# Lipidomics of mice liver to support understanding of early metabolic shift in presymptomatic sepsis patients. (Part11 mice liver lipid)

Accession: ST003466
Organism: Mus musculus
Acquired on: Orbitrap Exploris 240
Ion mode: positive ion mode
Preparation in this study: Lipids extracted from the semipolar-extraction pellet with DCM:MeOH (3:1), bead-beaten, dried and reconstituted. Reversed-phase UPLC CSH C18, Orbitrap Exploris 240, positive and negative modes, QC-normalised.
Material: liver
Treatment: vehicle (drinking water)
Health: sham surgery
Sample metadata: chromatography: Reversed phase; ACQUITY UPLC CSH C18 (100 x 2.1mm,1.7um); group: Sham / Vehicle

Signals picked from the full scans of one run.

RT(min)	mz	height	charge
14.67	1469.425	1.1e6	-
14.67	1444.707	7.8e5	-
14.67	359.029	7.4e5	-
14.67	299.062	7.2e5	-
14.67	355.070	6.6e5	-
14.67	1446.093	6.1e5	-
14.67	445.120	5.1e5	1
14.67	1330.458	4.3e5	-
14.67	297.083	4.2e5	-
14.67	361.224	4.1e5	-
14.67	360.608	3.6e5	-
14.67	1220.344	3.6e5	-
14.67	1423.275	3.5e5	-
14.67	360.975	3.3e5	-
14.67	519.139	3.1e5	-
14.67	777.233	3.1e5	-
14.67	1456.412	3.0e5	1
14.68	1416.277	2.3e6	1
14.68	1443.218	2.2e6	1
14.68	1446.208	1.5e6	-
14.68	1444.096	1.1e6	-
14.68	1483.424	1.0e6	-
14.68	1407.363	9.1e5	-
14.68	268.978	6.5e5	-
14.68	1427.369	6.2e5	1
14.68	1331.456	5.7e5	1
14.68	285.010	5.2e5	-
14.68	360.859	3.9e5	-
14.68	1380.422	3.7e5	1
14.68	628.195	3.5e5	-
14.68	361.108	3.4e5	2
14.68	781.580	3.3e5	-
14.68	360.843	3.1e5	-
14.69	1468.425	5.1e5	-
14.69	850.252	3.1e5	-
14.71	880.245	6.6e5	2
14.71	1341.279	3.1e5	1
14.72	1413.373	9.1e5	1
14.73	1172.377	4.1e5	1
14.74	1200.411	7.8e5	1
